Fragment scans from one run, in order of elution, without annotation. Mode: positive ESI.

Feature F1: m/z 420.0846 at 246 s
**VS [> 70 %]** 292.108
**S [30–70 %]** 293.111 384.109
**M [10–30 %]** 164.105 235.072 294.104 330.124 331.110 365.090 366.096 367.091 386.105 418.069
**W [≤ 10 %]** 213.023 221.056 263.105 276.158 294.142 295.105 329.116 333.118 333.175 350.039 359.165 368.096 386.045 390.078 392.090

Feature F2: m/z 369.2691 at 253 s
**VS [> 70 %]** 198.061 201.806 247.948 289.178 290.091 291.160 295.191
**S [30–70 %]** 98.038 113.022 149.092 168.043 169.009 196.071 197.797 219.101 226.161 231.135 233.188 265.118 269.158 269.985 284.146 292.928 293.300 310.274 323.234 326.110 367.184

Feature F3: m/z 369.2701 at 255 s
**VS [> 70 %]** 295.188
**S [30–70 %]** 296.188 297.195 351.253
**M [10–30 %]** 98.030 109.062 109.100 133.084 166.074 170.095 193.128 212.982 238.079 238.168 247.131 252.089 255.918 271.176 284.196 287.132 289.210 296.070 306.987 326.092 329.161 329.681 336.167 367.083

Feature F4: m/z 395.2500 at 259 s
**VS [> 70 %]** 362.086 364.081
**S [30–70 %]** 195.099 223.131
**M [10–30 %]** 127.030 129.069 131.084 139.031 143.087 157.041 158.057 167.088 169.100 192.033 224.136 241.143 251.129 267.068 303.056 304.109 309.168 320.076 322.069 326.105 344.153 363.086 393.212
**W [≤ 10 %]** 225.146

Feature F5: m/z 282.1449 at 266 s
**VS [> 70 %]** 246.162
**S [30–70 %]** 219.178 248.160
**M [10–30 %]** 95.085 105.073 123.041 135.057 162.849 170.952 174.962 180.981 197.014 203.137 212.776 238.162 239.014 247.170 249.100 279.192 280.085
**W [≤ 10 %]** 168.181

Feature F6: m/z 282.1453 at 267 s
**VS [> 70 %]** 246.163
**M [10–30 %]** 248.160
**W [≤ 10 %]** 109.101 204.154 210.184 247.167 280.199

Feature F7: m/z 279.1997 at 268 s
**VS [> 70 %]** 246.162
**M [10–30 %]** 111.115 159.011 167.105 167.919 168.177 168.921 182.054 203.995 218.923 221.119 227.009 230.039 239.018 243.981 245.944 257.015 260.948 277.098 277.141 277.180
**W [≤ 10 %]** 151.143 165.033 165.071 167.991 235.080 237.086 277.211

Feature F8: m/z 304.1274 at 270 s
**VS [> 70 %]** 268.144
**M [10–30 %]** 269.148 270.141
**W [≤ 10 %]** 97.102 108.083 127.101 175.953 180.061 195.052 203.179 219.058 224.965 225.034 228.267 232.163 239.171 240.129 240.963 247.870 253.903 254.119 257.305 264.237 267.173 268.184 269.192 271.149 289.180

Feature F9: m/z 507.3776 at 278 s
**VS [> 70 %]** 265.177
**M [10–30 %]** 266.181
**W [≤ 10 %]** 133.107 135.895 147.043 170.019 174.978 234.025 263.035 263.161 264.713 265.079 273.097 281.141 298.139 300.094 340.237 344.143 350.110 362.117 363.117 383.759 384.260 392.768 420.086 430.286 445.218 470.020

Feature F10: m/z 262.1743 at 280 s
**VS [> 70 %]** 197.186 225.180 260.181
**S [30–70 %]** 134.939 142.075 156.093 162.937 163.983 170.999 179.959 189.171 198.194 204.105 207.176 221.157 226.212 227.135 231.060 243.188 245.024 258.030 260.087 260.234

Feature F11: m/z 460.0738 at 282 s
**VS [> 70 %]** 458.066
**M [10–30 %]** 426.036
**W [≤ 10 %]** 135.092 149.973 175.110 177.004 192.009 195.018 202.984 234.044 236.047 259.070 293.055 345.078 368.996 375.193 392.051 394.059 396.913 402.128 423.145 424.073 424.108 427.039 428.034 429.039 443.226 457.276

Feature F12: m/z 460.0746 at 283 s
**VS [> 70 %]** 458.067
**W [≤ 10 %]** 98.027 141.083 155.025 158.052 160.070 193.015 195.015 197.020 203.092 234.047 236.047 254.094 272.999 297.065 319.902 331.028 333.019 335.074 341.120 360.090 404.139 414.268 424.107 426.043 428.025 451.816 457.323

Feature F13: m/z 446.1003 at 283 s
**VS [> 70 %]** 444.081
**M [10–30 %]** 177.009 216.079 374.143 408.108 410.115 411.133 412.120 443.069 444.292
**W [≤ 10 %]** 135.073 155.048 173.098 199.107 201.764 268.144 269.028 282.900 299.206 305.143 308.371 326.830 327.079 352.984 367.882 404.976 413.107 444.321

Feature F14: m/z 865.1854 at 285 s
**VS [> 70 %]** 444.081 446.089
**S [30–70 %]** 440.057 442.067 448.098
**M [10–30 %]** 408.110 410.116 441.059 443.073 445.087 447.095
**W [≤ 10 %]** 176.081 218.093 254.129 317.198 372.132 373.138 374.141 404.143 409.115 411.122 412.122 414.410 438.053 449.109 449.279 450.094 522.055

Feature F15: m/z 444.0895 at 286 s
**VS [> 70 %]** 442.063
**W [≤ 10 %]** 372.133 374.138 382.073 408.106 409.106 410.064 410.111 411.112 414.095 441.060

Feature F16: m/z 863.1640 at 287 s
**VS [> 70 %]** 440.059 442.058 444.080
**S [30–70 %]** 446.088 448.098
**M [10–30 %]** 372.132 408.110 410.117 441.058 443.063 445.079 447.094
**W [≤ 10 %]** 325.766 358.227 374.147 385.033 406.098 408.195 409.112 412.118 439.201 449.084 449.114 450.108 527.874 557.949 611.686 783.986

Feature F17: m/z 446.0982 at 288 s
**VS [> 70 %]** 444.070
**M [10–30 %]** 372.133 410.115 412.125 443.064
**W [≤ 10 %]** 116.012 143.102 159.054 186.096 191.101 207.064 249.251 253.020 253.099 257.155 263.132 269.956 288.071 326.970 328.772 338.167 341.167 363.249 370.122 409.114 411.104 419.877 429.255

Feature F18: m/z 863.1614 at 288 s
**VS [> 70 %]** 442.058
**S [30–70 %]** 440.055 444.077 446.089
**M [10–30 %]** 408.109 410.115 441.058 443.060 445.083 448.093
**W [≤ 10 %]** 186.134 256.881 297.961 372.134 373.134 374.144 376.144 392.146 409.115 412.114 438.096 442.530 445.290 446.740 447.090 447.464 449.093 450.105

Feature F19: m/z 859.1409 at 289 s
**VS [> 70 %]** 440.057 442.059
**S [30–70 %]** 444.077
**M [10–30 %]** 441.059 443.060 446.092
**W [≤ 10 %]** 142.087 173.022 175.115 182.167 365.340 372.140 387.129 392.868 408.110 410.109 413.223 422.065 437.182 438.025 441.297 442.203 445.080 447.096 448.091 460.071 483.212 610.964

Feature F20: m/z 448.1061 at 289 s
**VS [> 70 %]** 446.090
**M [10–30 %]** 374.148 410.109 445.072
**W [≤ 10 %]** 80.017 109.052 133.103 157.052 160.072 215.088 233.158 272.023 306.988 316.065 336.015 372.150 373.142 396.161 406.142 408.107 411.127 412.121 413.122 425.273 431.076 433.256 445.202 445.253

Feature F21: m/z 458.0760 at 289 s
**VS [> 70 %]** 175.072 190.024 194.025 207.102 230.011 256.897 367.000 413.151 424.100 426.062
**S [30–70 %]** 99.905 154.078 200.068 204.894 240.052 251.121 259.846 288.088 290.916 299.030 301.832 317.989 347.772 369.073 420.096 426.099 455.270 456.124

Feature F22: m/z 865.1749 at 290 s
**VS [> 70 %]** 442.059 444.078 446.091
**S [30–70 %]** 440.056 448.096
**M [10–30 %]** 408.109 410.109 412.122 441.062 443.061 445.079 447.097 449.098
**W [≤ 10 %]** 320.128 337.980 372.136 373.144 374.143 409.116 411.125 414.126 438.040 443.154 445.144 449.263 450.102 450.270 451.098

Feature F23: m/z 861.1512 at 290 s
**VS [> 70 %]** 440.057 442.059 444.076
**S [30–70 %]** 446.090
**M [10–30 %]** 408.111 441.061 443.061 445.083 448.097
**W [≤ 10 %]** 157.040 372.133 373.134 374.131 375.151 385.690 396.767 402.069 407.096 409.108 410.114 424.118 437.196 438.030 438.184 439.935 447.097 450.101 588.818

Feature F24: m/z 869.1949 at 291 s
**VS [> 70 %]** 444.084 446.087
**S [30–70 %]** 442.056 448.094
**M [10–30 %]** 408.109 410.110 443.054 445.087 447.092 449.099 450.096 451.092
**W [≤ 10 %]** 372.131 373.130 374.125 375.134 409.109 411.107 412.118 413.116 414.121 440.055 441.054 449.280 452.097 453.144 458.032 746.365

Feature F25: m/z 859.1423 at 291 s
**VS [> 70 %]** 440.056 442.059
**S [30–70 %]** 444.080
**M [10–30 %]** 408.108 441.060 443.062 446.087
**W [≤ 10 %]** 169.056 217.057 236.069 293.737 372.132 384.748 406.093 410.109 424.105 435.218 437.190 438.096 438.189 445.088 447.092 448.082 464.079

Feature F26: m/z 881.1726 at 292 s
**VS [> 70 %]** 460.078 462.077
**S [30–70 %]** 424.104 444.081
**M [10–30 %]** 408.123 409.110 425.107 426.104 440.056 442.059 443.061 446.090 447.086 450.100 458.065 459.069 461.084 463.081 464.071
**W [≤ 10 %]** 372.133 410.120 445.051 448.086 459.006 460.149 465.067 493.923 560.301

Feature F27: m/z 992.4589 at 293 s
**VS [> 70 %]** 444.207 494.247
**S [30–70 %]** 154.125 446.088 446.261 462.228 464.213 476.241 495.249 496.247 569.206 574.023 590.195 604.176 619.225 641.228 674.255 723.290 742.305 773.318 920.162 956.417
**M [10–30 %]** 310.068 344.883 385.095 584.184 602.201 924.397

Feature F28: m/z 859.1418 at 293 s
**VS [> 70 %]** 440.057 442.057
**S [30–70 %]** 444.078
**M [10–30 %]** 441.059 443.060 446.083
**W [≤ 10 %]** 157.042 372.132 373.139 406.098 408.107 445.082 447.107 448.102

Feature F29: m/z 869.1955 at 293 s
**VS [> 70 %]** 446.085
**S [30–70 %]** 442.057 444.078 445.089 447.093 448.089
**M [10–30 %]** 372.138 408.112 410.110 440.053 443.059 449.093 450.092
**W [≤ 10 %]** 242.931 265.186 326.898 373.144 374.127 376.147 411.105 411.142 412.107 414.112 441.057 451.084 452.094 456.039 462.076

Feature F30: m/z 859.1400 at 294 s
**VS [> 70 %]** 440.057 442.056
**S [30–70 %]** 444.060
**M [10–30 %]** 441.058 443.059
**W [≤ 10 %]** 372.131 408.112 409.109 410.115 445.062 446.079 448.083

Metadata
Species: Cyanobacteria
Mass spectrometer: maXis
Preparation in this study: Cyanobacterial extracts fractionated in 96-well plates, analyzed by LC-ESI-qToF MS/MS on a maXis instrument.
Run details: method: LC-ESI-qToF MS/MS, maXis
Dataset: Cyanobacteria
